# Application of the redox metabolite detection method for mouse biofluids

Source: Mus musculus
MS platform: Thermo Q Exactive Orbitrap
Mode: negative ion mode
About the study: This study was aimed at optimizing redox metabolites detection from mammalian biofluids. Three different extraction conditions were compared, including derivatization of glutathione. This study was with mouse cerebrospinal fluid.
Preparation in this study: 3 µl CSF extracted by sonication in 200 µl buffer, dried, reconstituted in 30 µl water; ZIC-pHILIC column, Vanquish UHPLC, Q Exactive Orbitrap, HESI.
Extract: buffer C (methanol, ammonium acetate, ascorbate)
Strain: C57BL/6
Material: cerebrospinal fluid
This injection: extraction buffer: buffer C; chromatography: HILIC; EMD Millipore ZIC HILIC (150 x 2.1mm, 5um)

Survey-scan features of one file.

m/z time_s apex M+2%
401.126 457 2.2e4 -
389.055 458 6.4e4 -
390.051 459 2.3e5 -
80.917 459 1.3e5 -
306.986 459 5.8e4 -
169.850 459 5.6e4 -
257.982 459 4.6e4 -
373.024 459 4.4e4 -
132.019 459 4.3e4 -
407.065 459 4.2e4 -
617.097 459 3.9e4 -
125.025 459 3.7e4 -
332.063 459 3.6e4 -
141.020 459 3.3e4 -
253.084 459 3.2e4 -
200.105 459 2.9e4 -
164.057 459 2.5e4 -
387.107 459 2.5e4 -
410.049 459 2.5e4 -
200.021 459 2.4e4 -
364.992 459 2.2e4 -
599.062 460 3.1e4 -
427.055 460 2.9e4 -
346.060 460 2.3e4 -
386.036 460 1.8e5 -
327.048 460 1.7e5 -
259.047 460 1.3e5 -
153.068 460 1.3e5 -
269.962 460 8.9e4 -
255.063 460 7.8e4 -
213.053 460 7.7e4 -
617.073 460 3.8e4 -
254.934 460 3.8e4 -
243.052 460 3.6e4 -
400.075 460 3.0e4 -
152.060 460 2.9e4 -
364.102 460 2.4e4 -
318.065 460 2.2e4 -
287.973 460 2.2e4 -
372.039 460 2.2e4 -
